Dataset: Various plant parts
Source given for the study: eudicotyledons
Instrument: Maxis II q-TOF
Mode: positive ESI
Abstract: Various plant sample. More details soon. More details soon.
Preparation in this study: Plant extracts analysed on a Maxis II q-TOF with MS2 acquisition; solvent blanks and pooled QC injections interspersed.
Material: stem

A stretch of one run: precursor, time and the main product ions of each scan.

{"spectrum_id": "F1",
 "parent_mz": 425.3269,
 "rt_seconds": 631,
 "peaks": [[222.111, 100], [240.122, 50], [278.173, 35], [408.308, 15], [223.114, 15], [194.117, 13], [296.184, 12], [176.106, 7], [241.123, 7], [334.234, 7], [279.177, 6], [212.126, 4], [113.133, 4], [167.104, 3], [409.314, 3], [423.318, 3], [148.112, 2], [297.187, 2]]}

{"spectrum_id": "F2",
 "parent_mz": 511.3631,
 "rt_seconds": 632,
 "peaks": [[322.199, 100], [248.126, 58], [266.137, 54], [323.202, 23], [434.324, 15], [378.260, 10], [249.130, 10], [267.139, 10], [494.345, 8], [202.122, 6], [304.187, 5], [435.326, 5], [220.134, 3], [379.264, 3], [230.117, 2], [324.205, 2], [382.222, 2]]}

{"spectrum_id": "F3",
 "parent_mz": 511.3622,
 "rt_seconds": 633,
 "peaks": [[322.199, 100], [248.127, 59], [266.137, 51], [323.202, 18], [434.326, 17], [378.259, 13], [249.129, 9], [494.344, 6], [267.139, 6], [202.121, 6], [435.328, 4], [304.188, 3], [324.202, 3], [495.345, 3], [220.129, 2], [379.265, 2]]}

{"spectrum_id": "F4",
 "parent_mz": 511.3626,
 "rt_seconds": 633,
 "peaks": [[322.199, 100], [266.137, 54], [248.126, 47], [323.202, 21], [434.324, 16], [378.262, 13], [249.129, 9], [267.141, 8], [494.341, 8], [511.369, 6], [435.328, 5], [304.187, 4], [202.122, 4], [495.348, 3], [220.132, 3], [324.206, 2], [379.263, 2]]}

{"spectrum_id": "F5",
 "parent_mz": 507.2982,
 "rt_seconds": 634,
 "peaks": [[297.184, 100], [315.192, 83], [175.111, 45], [279.174, 27], [133.065, 27], [316.190, 19], [269.189, 19], [251.178, 15], [255.135, 15], [209.129, 15], [298.192, 14], [505.313, 14], [159.081, 14], [237.124, 12], [322.206, 11], [137.095, 10], [239.145, 10], [189.126, 10]]}

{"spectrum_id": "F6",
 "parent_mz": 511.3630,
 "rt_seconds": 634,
 "peaks": [[322.200, 100], [266.137, 69], [248.127, 54], [434.325, 22], [323.204, 19], [378.262, 15], [267.140, 13], [249.131, 9], [494.347, 7], [435.328, 6], [202.122, 6], [304.189, 6], [379.268, 4], [220.135, 3], [495.355, 3]]}

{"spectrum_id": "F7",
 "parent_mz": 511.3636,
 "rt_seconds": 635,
 "peaks": [[322.200, 100], [266.138, 70], [248.128, 48], [434.325, 24], [323.203, 22], [378.262, 19], [267.142, 14], [494.345, 8], [249.130, 8], [435.325, 8], [202.121, 4], [379.265, 4], [304.189, 3], [324.207, 3], [495.350, 3], [220.131, 3]]}

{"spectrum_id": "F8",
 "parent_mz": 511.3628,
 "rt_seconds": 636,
 "peaks": [[322.200, 100], [266.138, 72], [248.127, 49], [434.325, 25], [378.262, 19], [323.202, 19], [267.141, 14], [249.132, 9], [511.370, 8], [435.325, 7], [494.348, 6], [202.122, 6], [304.190, 4], [379.263, 4], [324.208, 3], [220.131, 3], [230.115, 3], [495.350, 2]]}

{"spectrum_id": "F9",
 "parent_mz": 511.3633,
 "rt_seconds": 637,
 "peaks": [[322.199, 100], [266.137, 82], [248.126, 46], [434.323, 28], [323.202, 23], [378.261, 22], [267.141, 13], [494.345, 9], [249.130, 8], [202.121, 7], [435.331, 7], [379.266, 6], [304.189, 4], [220.134, 4], [324.202, 3], [495.340, 3], [230.114, 3]]}

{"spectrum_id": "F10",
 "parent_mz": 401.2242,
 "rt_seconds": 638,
 "peaks": [[295.169, 100], [313.178, 97], [383.218, 69], [314.182, 22], [267.172, 22], [296.169, 20], [384.220, 18], [277.154, 14], [225.128, 13], [199.107, 12], [365.201, 9], [285.182, 9], [189.088, 8], [71.049, 8], [123.047, 7], [253.156, 6], [107.087, 6], [269.153, 6]]}

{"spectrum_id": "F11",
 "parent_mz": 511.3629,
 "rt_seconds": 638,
 "peaks": [[322.199, 100], [266.137, 78], [248.127, 45], [434.325, 23], [323.204, 21], [378.262, 17], [267.140, 12], [435.326, 8], [249.130, 6], [202.121, 6], [304.188, 6], [494.344, 5], [379.267, 3], [324.208, 3], [220.129, 3], [230.116, 2]]}

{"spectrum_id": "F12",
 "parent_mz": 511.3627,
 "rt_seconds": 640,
 "peaks": [[322.199, 100], [266.137, 71], [323.201, 26], [248.126, 24], [434.324, 16], [267.141, 10], [304.191, 6], [511.368, 5], [435.329, 5], [220.129, 4], [202.118, 3], [324.202, 3], [378.260, 3], [249.131, 3], [230.113, 3]]}

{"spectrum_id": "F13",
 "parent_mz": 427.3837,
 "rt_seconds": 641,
 "peaks": [[191.178, 100], [409.380, 98], [163.147, 63], [425.376, 56], [109.101, 53], [205.194, 52], [219.209, 47], [149.132, 46], [217.194, 37], [207.173, 33], [135.116, 31], [179.141, 31], [123.117, 31], [287.235, 30], [95.085, 28], [203.178, 28], [189.163, 25], [410.383, 25]]}

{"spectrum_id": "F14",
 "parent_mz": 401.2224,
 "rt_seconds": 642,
 "peaks": [[295.167, 100], [313.179, 77], [383.217, 68], [267.170, 21], [384.218, 20], [314.179, 19], [296.167, 17], [365.210, 13], [225.127, 13], [277.158, 13], [173.093, 10], [187.111, 9], [285.187, 7], [253.121, 7], [159.078, 7], [107.086, 6], [137.096, 6], [227.106, 6]]}

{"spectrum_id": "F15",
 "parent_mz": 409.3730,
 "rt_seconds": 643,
 "peaks": [[191.177, 100], [149.132, 61], [109.101, 53], [163.146, 50], [217.194, 49], [219.208, 41], [203.180, 38], [205.195, 34], [123.117, 33], [135.116, 27], [189.162, 26], [137.131, 25], [257.224, 25], [95.085, 24], [231.209, 19], [192.182, 19], [407.364, 17], [175.150, 15]]}

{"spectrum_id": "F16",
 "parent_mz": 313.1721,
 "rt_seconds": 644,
 "peaks": [[313.176, 100], [295.173, 16], [123.080, 15], [199.112, 11], [171.081, 10], [267.173, 9], [127.039, 9], [207.111, 8], [225.121, 7], [211.112, 7], [183.109, 7], [189.129, 7], [147.113, 6], [121.063, 6], [224.117, 5], [161.098, 5], [135.115, 5], [277.152, 5]]}

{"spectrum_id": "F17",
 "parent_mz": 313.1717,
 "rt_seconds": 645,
 "peaks": [[295.166, 100], [253.124, 62], [127.038, 61], [183.102, 52], [225.125, 49], [171.081, 49], [207.116, 43], [267.175, 37], [211.116, 33], [123.082, 32], [121.063, 29], [296.174, 28], [123.044, 28], [212.114, 26], [197.092, 26], [175.073, 25], [286.187, 25], [191.105, 24]]}

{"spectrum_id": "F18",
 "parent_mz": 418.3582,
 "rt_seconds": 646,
 "peaks": [[95.085, 100], [109.101, 85], [149.131, 76], [161.132, 65], [173.129, 59], [123.117, 58], [121.100, 52], [147.116, 51], [107.084, 50], [383.335, 49], [137.130, 49], [163.148, 48], [81.070, 45], [93.070, 44], [135.120, 42], [159.120, 41], [187.150, 37], [189.162, 37]]}

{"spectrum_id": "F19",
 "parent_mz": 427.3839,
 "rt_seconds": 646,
 "peaks": [[191.179, 100], [409.380, 64], [219.209, 57], [163.147, 54], [149.132, 52], [205.193, 45], [109.101, 43], [425.374, 38], [179.141, 34], [135.116, 30], [95.086, 29], [203.178, 27], [123.116, 27], [217.193, 27], [189.163, 25], [207.173, 25], [410.382, 24], [407.367, 21]]}

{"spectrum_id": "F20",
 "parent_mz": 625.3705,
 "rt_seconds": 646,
 "peaks": [[308.148, 100], [309.154, 15], [438.288, 12], [306.126, 11], [313.181, 10], [326.153, 7], [290.136, 6], [550.436, 5], [262.148, 5], [262.127, 5], [307.134, 4], [297.184, 4], [258.140, 4], [213.171, 4], [248.124, 4], [453.300, 4], [267.171, 3], [608.419, 3]]}

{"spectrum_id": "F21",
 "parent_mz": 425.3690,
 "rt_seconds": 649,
 "peaks": [[423.321, 100], [425.375, 70], [407.367, 28], [191.178, 18], [149.131, 13], [109.101, 12], [409.379, 12], [163.146, 11], [219.209, 10], [205.192, 10], [408.364, 10], [217.194, 9], [175.147, 8], [161.130, 8], [203.177, 7], [189.163, 7], [95.088, 7], [177.161, 6]]}

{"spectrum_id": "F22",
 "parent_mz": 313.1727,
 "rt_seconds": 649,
 "peaks": [[295.169, 100], [127.038, 64], [267.174, 37], [123.080, 33], [296.167, 26], [253.121, 26], [225.127, 25], [123.042, 24], [207.115, 24], [135.080, 22], [285.182, 22], [161.137, 21], [245.125, 20], [163.114, 19], [217.127, 18], [105.070, 18], [277.151, 18], [191.107, 17]]}

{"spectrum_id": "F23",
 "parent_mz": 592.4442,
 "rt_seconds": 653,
 "peaks": [[395.366, 100], [396.369, 31], [297.256, 29], [257.225, 9], [147.117, 9], [161.131, 8], [135.117, 6], [159.116, 6], [255.209, 5], [203.178, 5], [175.147, 5], [271.242, 5], [149.132, 5], [298.257, 4], [173.132, 4], [163.147, 4], [285.259, 4], [180.086, 4]]}

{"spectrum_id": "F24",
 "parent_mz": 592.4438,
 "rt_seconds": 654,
 "peaks": [[395.366, 100], [396.369, 30], [297.256, 27], [257.225, 12], [161.131, 10], [147.116, 8], [283.238, 7], [175.146, 7], [159.116, 6], [135.117, 6], [255.209, 5], [298.258, 5], [203.178, 5], [173.133, 4], [149.132, 4], [285.256, 4], [139.148, 4], [271.242, 4]]}

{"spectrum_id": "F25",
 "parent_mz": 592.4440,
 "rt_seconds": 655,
 "peaks": [[395.365, 100], [396.368, 32], [297.257, 26], [161.133, 9], [257.225, 9], [147.117, 9], [159.116, 8], [298.259, 7], [175.148, 7], [283.242, 7], [311.273, 5], [255.210, 5], [135.115, 4], [397.374, 4], [271.239, 4], [149.131, 4], [285.254, 4], [83.086, 4]]}

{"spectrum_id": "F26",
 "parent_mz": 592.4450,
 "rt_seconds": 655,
 "peaks": [[395.367, 100], [396.369, 29], [297.256, 26], [147.117, 11], [257.225, 9], [161.131, 9], [159.116, 8], [135.118, 7], [175.147, 7], [271.240, 6], [298.259, 6], [255.209, 6], [149.130, 6], [283.241, 5], [203.178, 5], [311.275, 4], [215.179, 4], [123.116, 4]]}

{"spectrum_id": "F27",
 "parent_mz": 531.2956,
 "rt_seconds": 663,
 "peaks": [[337.175, 100], [338.182, 23], [88.076, 5], [355.185, 4], [383.208, 4], [297.180, 4], [319.169, 3], [339.179, 3], [295.186, 2]]}

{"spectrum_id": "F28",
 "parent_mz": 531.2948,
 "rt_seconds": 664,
 "peaks": [[337.175, 100], [338.179, 19], [217.117, 6], [337.224, 5], [319.164, 5], [355.192, 3], [235.124, 3], [88.078, 3]]}

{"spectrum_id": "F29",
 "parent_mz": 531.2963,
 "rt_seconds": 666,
 "peaks": [[337.176, 100], [338.178, 27], [217.120, 7], [355.175, 5], [339.177, 3], [319.161, 2]]}

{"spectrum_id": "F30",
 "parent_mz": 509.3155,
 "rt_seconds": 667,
 "peaks": [[297.181, 100], [315.192, 68], [177.127, 35], [159.081, 22], [269.186, 19], [279.169, 19], [173.097, 18], [107.049, 17], [211.109, 16], [298.188, 16], [209.130, 16], [251.176, 13], [237.126, 11], [316.198, 11], [257.151, 11], [201.127, 11], [161.097, 11], [255.137, 10]]}

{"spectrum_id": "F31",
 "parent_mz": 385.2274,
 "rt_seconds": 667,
 "peaks": [[297.183, 100], [298.186, 26], [279.171, 17], [173.094, 13], [367.225, 9], [255.140, 8], [269.188, 6], [315.195, 4], [213.128, 4], [368.233, 3], [201.124, 3], [161.097, 3], [175.109, 3], [195.117, 3], [299.199, 3], [175.141, 2], [145.104, 2], [280.171, 2]]}

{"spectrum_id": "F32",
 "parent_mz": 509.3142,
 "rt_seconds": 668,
 "peaks": [[297.183, 100], [315.192, 83], [177.127, 35], [316.196, 26], [279.171, 26], [298.186, 25], [269.187, 23], [159.077, 23], [173.094, 18], [211.112, 17], [241.119, 16], [201.127, 15], [107.050, 13], [255.136, 13], [251.180, 13], [227.142, 12], [177.089, 11], [213.129, 11]]}

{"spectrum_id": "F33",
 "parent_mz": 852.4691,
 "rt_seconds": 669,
 "peaks": [[695.414, 100], [279.173, 99], [413.231, 48], [297.184, 48], [696.420, 40], [473.249, 21], [501.335, 21], [635.390, 20], [353.208, 20], [280.175, 18], [251.177, 17], [414.236, 14], [269.188, 13], [223.150, 13], [205.158, 12], [223.164, 12], [298.187, 11], [339.196, 11]]}

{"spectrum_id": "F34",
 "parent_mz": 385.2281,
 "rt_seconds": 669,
 "peaks": [[297.182, 100], [279.171, 15], [298.186, 14], [367.222, 10], [173.098, 10], [255.143, 6], [115.037, 6], [256.134, 5], [147.082, 4], [299.188, 4], [95.085, 4], [201.127, 3], [175.108, 3], [147.026, 3], [237.129, 3], [213.126, 3], [227.099, 2], [280.175, 2]]}

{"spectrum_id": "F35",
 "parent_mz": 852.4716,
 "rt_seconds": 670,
 "peaks": [[279.172, 100], [695.414, 100], [297.183, 62], [413.230, 53], [696.417, 40], [473.251, 23], [353.209, 22], [635.392, 21], [280.174, 19], [501.335, 18], [251.176, 16], [205.158, 16], [339.193, 15], [595.288, 14], [223.164, 12], [269.187, 11], [414.232, 11], [298.186, 11]]}

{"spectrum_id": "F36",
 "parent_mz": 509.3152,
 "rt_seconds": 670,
 "peaks": [[297.183, 100], [315.194, 80], [177.126, 54], [269.187, 29], [279.172, 28], [298.185, 22], [159.079, 21], [316.194, 18], [211.111, 18], [107.049, 17], [173.092, 15], [161.095, 14], [201.127, 14], [251.178, 14], [209.130, 14], [241.122, 13], [237.126, 12], [255.139, 12]]}

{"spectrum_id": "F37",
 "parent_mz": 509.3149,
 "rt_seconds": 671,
 "peaks": [[297.183, 100], [315.193, 72], [177.126, 44], [279.172, 22], [298.187, 22], [269.188, 20], [251.177, 17], [159.079, 16], [316.196, 16], [161.094, 15], [177.091, 14], [213.125, 14], [211.110, 13], [255.137, 12], [107.049, 12], [173.094, 11], [201.125, 11], [209.131, 10]]}

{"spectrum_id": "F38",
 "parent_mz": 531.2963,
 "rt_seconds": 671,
 "peaks": [[337.176, 100], [338.178, 20], [217.119, 4], [319.164, 3], [355.188, 3]]}

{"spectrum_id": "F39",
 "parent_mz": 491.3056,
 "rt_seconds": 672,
 "peaks": [[177.126, 100], [269.188, 75], [297.183, 49], [107.050, 20], [229.122, 16], [491.311, 16], [175.111, 15], [270.190, 15], [473.302, 12], [178.131, 10], [279.175, 10], [133.064, 9], [255.134, 9], [298.185, 9], [251.183, 5], [161.096, 5], [135.116, 5], [299.201, 5]]}

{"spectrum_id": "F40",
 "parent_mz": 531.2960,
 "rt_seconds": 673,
 "peaks": [[337.176, 100], [338.180, 22], [217.120, 4], [355.186, 3], [339.185, 3], [319.166, 3], [337.236, 2]]}

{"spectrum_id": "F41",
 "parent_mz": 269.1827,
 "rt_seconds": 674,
 "peaks": [[195.116, 100], [251.177, 76], [209.133, 68], [211.147, 55], [213.127, 45], [227.138, 38], [147.114, 32], [123.081, 30], [157.099, 29], [145.100, 29], [173.134, 25], [185.132, 20], [161.096, 19], [180.092, 18], [135.081, 17], [187.144, 17], [196.121, 16], [241.193, 16]]}

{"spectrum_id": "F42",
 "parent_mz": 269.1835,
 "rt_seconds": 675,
 "peaks": [[195.117, 100], [209.131, 88], [251.179, 81], [211.146, 55], [147.119, 40], [213.126, 37], [169.098, 32], [123.081, 30], [196.121, 28], [227.143, 28], [135.079, 24], [109.064, 23], [185.131, 21], [183.117, 19], [173.100, 18], [157.101, 16], [133.100, 16], [143.084, 15]]}

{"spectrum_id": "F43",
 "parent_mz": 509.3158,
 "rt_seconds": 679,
 "peaks": [[297.184, 100], [315.195, 78], [177.127, 41], [269.189, 26], [279.174, 22], [298.187, 22], [316.197, 19], [159.079, 15], [251.178, 14], [173.094, 14], [107.050, 13], [161.096, 13], [211.110, 13], [213.127, 11], [209.131, 11], [255.136, 11], [257.155, 9], [201.125, 9]]}

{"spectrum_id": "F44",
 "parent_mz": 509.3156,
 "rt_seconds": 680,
 "peaks": [[297.184, 100], [315.194, 82], [177.126, 39], [269.188, 26], [298.187, 23], [279.173, 22], [316.199, 19], [159.079, 17], [107.049, 16], [211.111, 14], [251.178, 14], [209.132, 13], [161.096, 12], [173.095, 12], [219.136, 10], [255.137, 10], [177.090, 10], [201.126, 10]]}

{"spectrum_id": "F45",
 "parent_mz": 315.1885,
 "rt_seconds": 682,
 "peaks": [[297.183, 100], [298.186, 19], [269.189, 16], [201.124, 15], [279.173, 13], [219.136, 12], [123.043, 11], [287.200, 11], [161.095, 11], [159.080, 11], [109.101, 10], [137.096, 10], [173.131, 10], [137.060, 10], [255.136, 9], [163.074, 8], [213.127, 8], [123.080, 8]]}

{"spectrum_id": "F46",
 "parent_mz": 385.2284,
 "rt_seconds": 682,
 "peaks": [[297.184, 100], [298.184, 17], [173.094, 15], [367.221, 9], [279.172, 9], [255.141, 8], [269.190, 3], [315.193, 3], [161.097, 3], [368.229, 3], [145.100, 2], [349.216, 2], [187.112, 2], [149.092, 2], [213.124, 2], [299.184, 2], [241.123, 2]]}

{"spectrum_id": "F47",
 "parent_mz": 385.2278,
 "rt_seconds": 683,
 "peaks": [[297.183, 100], [298.186, 22], [279.174, 14], [173.096, 12], [367.225, 8], [255.135, 5], [269.186, 4], [241.121, 3], [201.126, 3], [270.195, 2], [147.082, 2], [175.116, 2], [280.171, 2], [159.082, 2], [368.224, 2], [299.187, 2], [174.099, 2]]}

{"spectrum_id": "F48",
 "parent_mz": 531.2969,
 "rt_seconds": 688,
 "peaks": [[337.176, 100], [338.179, 25], [439.267, 7], [269.137, 6], [217.117, 5], [213.075, 4], [355.184, 3], [343.206, 3], [253.070, 3], [309.131, 3], [341.191, 3], [339.185, 3], [319.166, 2], [399.270, 2]]}

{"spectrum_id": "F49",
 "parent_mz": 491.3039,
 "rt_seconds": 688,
 "peaks": [[269.188, 100], [177.126, 95], [297.182, 43], [107.049, 29], [270.192, 25], [229.121, 18], [178.129, 13], [298.186, 12], [473.300, 12], [159.081, 9], [279.171, 9], [83.087, 6], [135.116, 6], [445.312, 6], [255.134, 6], [253.156, 5], [147.118, 5], [474.303, 4]]}

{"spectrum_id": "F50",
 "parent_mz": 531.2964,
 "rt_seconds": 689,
 "peaks": [[337.175, 100], [338.178, 25], [217.121, 7], [439.264, 6], [341.193, 5], [355.182, 4], [269.137, 3], [285.133, 3], [319.165, 3], [339.183, 3], [213.075, 2], [253.067, 2], [88.076, 2]]}

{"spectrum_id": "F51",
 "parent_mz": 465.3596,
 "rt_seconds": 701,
 "peaks": [[435.359, 100], [225.073, 66], [407.283, 46]]}

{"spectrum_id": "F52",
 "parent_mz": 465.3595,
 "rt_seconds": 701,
 "peaks": [[425.375, 100], [435.369, 81], [225.078, 61], [463.343, 59], [408.277, 53]]}

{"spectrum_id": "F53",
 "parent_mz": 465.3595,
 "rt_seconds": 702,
 "peaks": [[463.342, 100], [463.297, 69], [225.078, 49], [425.390, 49]]}

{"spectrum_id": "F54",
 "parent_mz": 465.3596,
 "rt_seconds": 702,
 "peaks": [[463.357, 100], [435.358, 51], [428.397, 50], [123.116, 48], [138.132, 44], [133.092, 41], [446.400, 40], [107.046, 37], [85.070, 36], [137.132, 35], [432.290, 35], [363.245, 33], [430.265, 32], [446.820, 29], [89.970, 28]]}

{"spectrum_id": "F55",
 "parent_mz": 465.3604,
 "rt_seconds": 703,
 "peaks": [[463.350, 100], [299.204, 56], [151.143, 45], [463.276, 36], [190.166, 34], [368.303, 31], [389.217, 28], [150.138, 26], [329.951, 26]]}

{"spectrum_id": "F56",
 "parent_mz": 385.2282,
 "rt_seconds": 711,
 "peaks": [[297.184, 100], [298.189, 21], [173.094, 15], [279.172, 10], [367.221, 6], [269.186, 6], [241.124, 5], [213.129, 4], [135.081, 4], [109.104, 4], [175.109, 4], [255.143, 4], [161.096, 4], [149.097, 3], [315.194, 3], [349.217, 3], [147.079, 3], [299.188, 3]]}

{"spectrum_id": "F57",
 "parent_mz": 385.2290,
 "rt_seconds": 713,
 "peaks": [[297.184, 100], [298.187, 23], [173.095, 15], [279.173, 15], [367.223, 9], [255.138, 8], [201.128, 4], [241.122, 4], [269.190, 4], [299.194, 3], [280.177, 3], [135.082, 3], [227.146, 2], [174.097, 2], [227.106, 2], [315.200, 2], [109.064, 2], [147.079, 2]]}

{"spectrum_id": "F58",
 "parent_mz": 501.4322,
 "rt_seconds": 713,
 "peaks": [[240.088, 100], [370.223, 46], [212.091, 40], [241.086, 29], [423.370, 29], [499.333, 19], [441.366, 18], [297.171, 16], [350.342, 16], [151.091, 14], [148.948, 13], [424.358, 13], [481.362, 12], [113.153, 11], [233.192, 11], [330.996, 11], [149.131, 11], [242.162, 11]]}

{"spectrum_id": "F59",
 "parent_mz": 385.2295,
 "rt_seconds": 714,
 "peaks": [[297.184, 100], [298.189, 21], [279.174, 14], [173.095, 11], [367.226, 9], [255.137, 6], [280.172, 4], [213.127, 3], [269.192, 3], [149.096, 3], [147.081, 3], [315.195, 2], [213.090, 2], [227.142, 2]]}

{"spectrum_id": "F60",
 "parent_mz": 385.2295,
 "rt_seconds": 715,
 "peaks": [[297.185, 100], [298.186, 25], [385.235, 19], [173.096, 14], [279.174, 13], [367.225, 9], [269.189, 6], [255.141, 5], [147.079, 3], [280.180, 3], [315.190, 3], [255.166, 3], [368.232, 3], [213.091, 2], [201.129, 2], [145.103, 2], [299.194, 2]]}

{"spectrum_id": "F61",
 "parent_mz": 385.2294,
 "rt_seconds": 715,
 "peaks": [[297.184, 100], [298.187, 20], [173.095, 17], [279.172, 13], [367.227, 10], [255.137, 6], [269.187, 4], [280.177, 3], [368.230, 3], [241.123, 3], [213.090, 3], [147.081, 2], [299.191, 2], [201.128, 2], [297.245, 2], [175.107, 2]]}

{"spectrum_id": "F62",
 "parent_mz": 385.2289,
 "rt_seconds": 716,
 "peaks": [[297.184, 100], [298.186, 21], [279.173, 12], [367.227, 12], [173.095, 11], [255.135, 5], [269.188, 5], [201.126, 4], [368.228, 3], [213.125, 3], [280.177, 3], [241.117, 2], [213.089, 2], [299.184, 2], [315.191, 2], [227.141, 2], [161.098, 2]]}

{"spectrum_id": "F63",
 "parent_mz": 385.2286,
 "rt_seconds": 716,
 "peaks": [[297.184, 100], [298.186, 18], [173.095, 14], [279.173, 13], [367.224, 11], [255.134, 8], [269.190, 4], [241.120, 4], [147.082, 3], [227.142, 3], [213.126, 3], [201.126, 3], [280.175, 3], [213.089, 3], [175.111, 3], [174.097, 2], [368.232, 2]]}

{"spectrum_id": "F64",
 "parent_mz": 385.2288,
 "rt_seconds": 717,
 "peaks": [[297.183, 100], [298.186, 22], [173.094, 13], [367.226, 11], [279.172, 11], [255.137, 7], [269.191, 6], [241.121, 3], [201.127, 3], [145.100, 3], [175.110, 3], [299.192, 3], [368.232, 2], [315.194, 2], [227.107, 2], [213.128, 2]]}

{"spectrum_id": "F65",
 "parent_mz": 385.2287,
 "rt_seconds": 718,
 "peaks": [[297.184, 100], [298.187, 22], [279.171, 13], [173.095, 13], [367.227, 10], [255.136, 4], [269.186, 4], [280.177, 3], [241.117, 2], [368.229, 2], [213.091, 2], [147.081, 2], [201.125, 2]]}

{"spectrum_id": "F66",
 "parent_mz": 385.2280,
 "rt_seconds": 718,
 "peaks": [[297.184, 100], [298.187, 22], [279.175, 13], [173.095, 13], [367.226, 9], [255.138, 7], [241.122, 4], [269.190, 4], [147.080, 4], [280.175, 3], [315.193, 3], [145.102, 2], [174.099, 2], [201.127, 2]]}

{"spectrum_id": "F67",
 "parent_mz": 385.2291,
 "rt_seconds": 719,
 "peaks": [[297.184, 100], [298.187, 23], [173.096, 15], [279.173, 10], [367.227, 7], [255.131, 4], [147.079, 4], [315.195, 3], [201.128, 3], [227.139, 3], [368.228, 3], [269.192, 3], [161.097, 3], [213.127, 3], [227.107, 3], [71.052, 3], [280.171, 2], [256.141, 2]]}

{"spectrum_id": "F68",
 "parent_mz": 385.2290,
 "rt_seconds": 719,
 "peaks": [[297.182, 100], [298.188, 23], [385.233, 16], [279.172, 12], [173.094, 12], [255.139, 10], [367.228, 10], [269.191, 5], [175.108, 4], [368.230, 3], [315.191, 3], [145.099, 3], [299.197, 3], [149.093, 2], [137.098, 2], [213.089, 2], [213.127, 2], [201.127, 2]]}

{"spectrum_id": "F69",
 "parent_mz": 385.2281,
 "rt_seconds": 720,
 "peaks": [[297.184, 100], [385.233, 18], [298.186, 16], [173.095, 14], [279.174, 13], [367.228, 6], [241.118, 5], [161.092, 5], [149.093, 4], [147.083, 4], [255.143, 4], [315.188, 4], [269.187, 4], [201.130, 3], [109.098, 3], [213.123, 3], [227.102, 2], [123.083, 2]]}

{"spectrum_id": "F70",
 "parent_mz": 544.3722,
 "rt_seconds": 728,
 "peaks": [[225.075, 100], [355.209, 72], [183.064, 43], [281.137, 40], [467.334, 25], [356.215, 15], [207.066, 14], [337.202, 13], [411.273, 12], [226.079, 9], [263.124, 7], [282.142, 6], [243.086, 6], [299.147, 5], [468.342, 5], [295.188, 4], [179.068, 4], [357.214, 4]]}

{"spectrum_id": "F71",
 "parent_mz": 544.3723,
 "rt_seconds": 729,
 "peaks": [[225.075, 100], [355.209, 87], [183.065, 58], [281.138, 51], [467.334, 25], [356.214, 22], [207.065, 16], [337.201, 14], [411.274, 13], [226.078, 12], [243.083, 9], [299.148, 9], [263.127, 8], [468.333, 8], [282.140, 8], [295.188, 7], [179.068, 6], [161.061, 5]]}

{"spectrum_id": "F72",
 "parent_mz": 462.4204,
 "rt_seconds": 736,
 "peaks": [[409.381, 100], [191.178, 59], [135.116, 37], [410.384, 33], [427.393, 31], [149.132, 30], [177.162, 29], [137.131, 28], [163.147, 23], [123.115, 22], [109.100, 21], [95.085, 17], [231.210, 16], [444.414, 15], [207.174, 15], [203.178, 14], [175.146, 14], [428.395, 13]]}

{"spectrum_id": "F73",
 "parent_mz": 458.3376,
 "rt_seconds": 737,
 "peaks": [[311.183, 100], [255.123, 96], [181.049, 63], [157.049, 41], [269.173, 32], [199.059, 28], [312.186, 21], [441.320, 16], [271.190, 15], [256.123, 12], [367.245, 9], [159.066, 9], [141.055, 8], [425.372, 7], [381.294, 7], [182.053, 6], [200.063, 6], [109.066, 6]]}

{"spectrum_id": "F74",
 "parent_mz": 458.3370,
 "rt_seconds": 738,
 "peaks": [[255.122, 100], [311.182, 98], [181.049, 82], [157.049, 34], [199.059, 32], [269.173, 30], [256.124, 17], [312.186, 17], [271.188, 16], [441.319, 15], [182.052, 11], [141.054, 11], [159.065, 9], [367.246, 9], [109.066, 6], [381.300, 5], [442.320, 4], [443.386, 4]]}
